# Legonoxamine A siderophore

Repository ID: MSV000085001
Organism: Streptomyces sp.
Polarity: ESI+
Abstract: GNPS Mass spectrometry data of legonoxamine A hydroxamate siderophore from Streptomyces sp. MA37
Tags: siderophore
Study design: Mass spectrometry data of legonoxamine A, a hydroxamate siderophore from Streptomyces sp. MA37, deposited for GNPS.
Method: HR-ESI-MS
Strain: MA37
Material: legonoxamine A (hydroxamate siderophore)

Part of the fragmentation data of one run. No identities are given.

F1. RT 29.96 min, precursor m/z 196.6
55.4 550
73.6 427
83.0 160
87.4 94
87.4 204
87.4 158
183.5 104
196.5 123
196.6 315
196.6 271
196.6 999
196.7 177
196.7 323
196.8 90

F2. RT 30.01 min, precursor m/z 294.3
73.6 161
83.0 50
87.4 67
196.6 93
196.6 63
196.6 331
196.7 50
196.7 85
202.0 173
202.0 583
202.1 160
221.4 999
294.3 470
294.4 82

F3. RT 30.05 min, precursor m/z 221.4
52.1 27
65.0 27
73.6 111
83.0 59
87.4 65
91.1 25
144.9 25
163.2 27
183.5 35
196.6 92
196.6 323
196.7 100
202.0 569
221.4 999

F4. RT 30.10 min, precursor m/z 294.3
73.6 58
73.6 131
83.0 63
87.4 78
196.6 85
196.6 64
196.6 328
196.7 88
202.0 165
202.0 566
202.1 148
221.4 999
294.3 137
294.3 448

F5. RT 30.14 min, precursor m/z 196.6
55.4 509
60.3 86
73.6 438
73.6 265
83.0 166
87.4 183
87.4 123
183.5 109
196.6 351
196.6 277
196.6 999
196.7 152
196.7 355
196.7 115

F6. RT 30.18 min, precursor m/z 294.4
73.6 147
83.0 50
87.4 61
196.6 100
196.6 328
196.7 98
202.0 161
202.0 568
221.4 999
294.4 455

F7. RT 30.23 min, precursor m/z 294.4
73.6 132
83.0 64
87.4 76
183.5 31
196.6 97
196.6 327
196.7 102
202.0 566
221.4 999
294.4 418

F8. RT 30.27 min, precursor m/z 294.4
73.6 121
83.0 63
87.4 70
183.5 37
196.6 106
196.6 332
196.7 112
201.7 32
202.0 142
202.0 572
221.5 999
294.3 388

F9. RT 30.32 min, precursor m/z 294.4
73.6 146
83.0 54
87.4 70
196.6 99
196.6 330
196.7 105
202.0 146
202.0 556
202.1 166
221.5 999
248.2 31
294.4 480

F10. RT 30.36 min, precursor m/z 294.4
73.6 156
83.0 61
87.4 63
140.5 32
183.4 42
196.6 87
196.6 331
196.7 116
202.0 567
202.1 163
221.5 999
294.4 485

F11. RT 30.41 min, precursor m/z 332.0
83.0 65
87.4 81
196.6 100
196.6 72
196.6 319
196.7 54
196.7 113
202.0 157
202.0 566
202.1 150
221.5 999
294.3 441
294.4 122
332.0 177

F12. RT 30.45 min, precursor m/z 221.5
73.6 118
73.6 47
73.6 47
83.0 46
87.4 65
196.6 104
196.6 67
196.6 330
196.7 60
196.7 95
202.0 173
202.1 581
202.1 157
221.5 999

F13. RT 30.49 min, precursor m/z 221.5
73.6 143
83.0 57
87.4 58
87.4 51
196.5 60
196.6 91
196.6 63
196.6 332
196.7 55
196.7 118
202.0 156
202.0 579
202.1 160
221.5 999

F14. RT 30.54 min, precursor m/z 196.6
55.4 515
56.9 73
73.6 491
83.0 193
87.4 188
101.9 70
106.2 96
179.9 65
183.5 106
196.6 328
196.6 999
196.7 362

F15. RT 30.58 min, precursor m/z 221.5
73.6 75
73.6 128
87.4 75
87.4 37
196.6 114
196.6 87
196.6 323
196.7 36
196.7 89
202.0 136
202.0 38
202.0 571
202.1 144
221.5 999

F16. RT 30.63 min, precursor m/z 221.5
73.6 122
73.6 76
83.0 52
87.4 67
196.6 96
196.6 87
196.6 320
196.7 62
196.7 94
202.0 169
202.0 45
202.0 553
202.1 149
221.5 999

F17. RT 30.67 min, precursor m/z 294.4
83.0 60
87.4 78
196.5 36
196.6 94
196.6 93
196.6 48
196.6 330
196.7 60
196.7 103
202.0 150
202.0 556
202.1 153
221.5 999
294.4 425

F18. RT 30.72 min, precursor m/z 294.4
73.6 136
83.0 71
87.4 65
183.5 32
196.6 93
196.6 327
196.7 100
202.0 165
202.1 548
221.5 999
294.4 437

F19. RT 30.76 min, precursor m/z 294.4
73.6 136
83.0 54
87.4 86
196.6 85
196.6 85
196.6 335
196.7 51
196.7 95
202.0 166
202.1 582
202.1 146
221.5 999
294.4 455
294.4 99

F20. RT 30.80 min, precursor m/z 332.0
87.4 70
196.6 83
196.6 91
196.6 311
196.7 78
196.7 102
202.0 155
202.0 546
202.1 156
221.4 65
221.5 999
294.3 74
294.4 466
332.0 182

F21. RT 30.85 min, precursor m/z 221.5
73.6 88
73.6 111
83.0 64
87.4 35
87.4 69
196.6 91
196.6 83
196.6 314
196.7 56
196.7 96
202.0 147
202.0 567
202.1 144
221.5 999

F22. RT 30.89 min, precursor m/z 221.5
65.7 26
73.6 160
83.0 59
87.4 65
89.9 34
123.6 28
125.9 26
182.8 28
183.5 32
196.6 98
196.6 317
196.7 97
202.1 550
221.5 999

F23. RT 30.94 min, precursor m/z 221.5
73.6 54
73.6 157
83.0 62
87.4 83
196.6 107
196.6 80
196.6 325
196.7 78
196.7 87
202.0 167
202.1 575
202.1 173
221.5 999
221.5 36

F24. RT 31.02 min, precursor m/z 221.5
73.6 73
73.6 117
73.6 66
83.0 71
87.4 74
196.6 108
196.6 84
196.6 339
196.7 97
196.7 100
202.0 157
202.1 583
202.1 145
221.5 999

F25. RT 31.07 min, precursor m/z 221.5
73.6 57
73.6 123
83.0 68
87.4 70
196.6 95
196.6 80
196.6 334
196.7 53
196.7 107
202.0 162
202.1 591
202.1 152
221.5 999
221.5 71

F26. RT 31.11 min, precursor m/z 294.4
73.6 90
73.6 146
87.4 63
196.6 103
196.6 77
196.6 326
196.7 107
202.0 161
202.0 579
202.1 155
221.5 999
294.4 115
294.4 478
294.4 81

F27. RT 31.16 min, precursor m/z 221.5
73.6 148
83.0 52
87.4 49
87.4 67
183.5 42
196.6 108
196.6 83
196.6 319
196.7 68
196.7 99
202.0 167
202.0 571
202.1 169
221.5 999

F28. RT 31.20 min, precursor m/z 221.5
73.6 146
83.0 61
87.4 43
87.4 53
196.6 89
196.6 79
196.6 336
196.7 39
196.7 77
196.7 99
202.0 150
202.0 566
202.1 147
221.5 999

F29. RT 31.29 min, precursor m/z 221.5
73.6 67
73.6 139
83.0 56
87.4 70
87.4 40
196.6 89
196.6 84
196.6 343
196.7 68
196.7 97
202.0 155
202.0 555
202.1 147
221.5 999

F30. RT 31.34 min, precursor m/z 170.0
55.4 86
71.0 154
72.9 33
73.6 75
87.4 31
89.9 33
112.0 505
128.0 62
128.9 999

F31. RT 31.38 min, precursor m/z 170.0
55.4 85
71.0 201
73.6 66
73.6 36
87.4 32
89.9 39
112.0 540
114.0 32
128.0 52
128.9 999

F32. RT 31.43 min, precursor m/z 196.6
55.4 497
73.6 472
73.6 175
83.0 195
87.4 189
87.4 109
91.0 90
129.3 88
196.5 102
196.6 330
196.6 246
196.6 999
196.7 175
196.7 366

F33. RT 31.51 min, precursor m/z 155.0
55.4 191
60.3 34
60.8 31
72.9 49
73.6 158
73.6 32
83.0 53
87.4 36
87.4 71
100.4 30
107.6 31
114.0 999
141.0 35

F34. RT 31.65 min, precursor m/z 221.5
73.6 135
83.0 51
87.4 75
196.5 34
196.6 94
196.6 68
196.6 327
196.7 51
196.7 104
202.0 142
202.0 568
202.1 131
221.5 999
221.5 40

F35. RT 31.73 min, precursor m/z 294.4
73.6 141
83.0 57
87.4 61
196.6 107
196.6 326
196.7 113
202.0 573
221.5 999
294.4 477

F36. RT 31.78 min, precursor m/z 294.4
73.6 142
83.0 65
87.4 54
183.4 32
196.6 323
196.7 84
202.0 147
202.0 539
221.5 999
294.4 464

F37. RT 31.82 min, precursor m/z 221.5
73.6 162
83.0 55
87.4 68
114.8 26
138.0 31
156.8 27
183.5 39
187.1 26
196.6 88
196.6 335
196.7 117
202.0 577
203.9 24
221.5 999

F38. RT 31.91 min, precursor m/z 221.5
73.6 174
83.0 49
87.4 54
90.0 34
133.9 23
147.7 34
171.8 28
182.8 28
196.6 113
196.6 326
196.7 114
202.0 567
221.5 999

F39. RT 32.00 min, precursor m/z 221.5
73.6 125
77.1 22
83.0 55
87.4 61
89.9 28
95.1 25
103.5 27
138.9 27
196.6 92
196.6 308
196.7 90
196.8 34
202.0 569
221.5 999
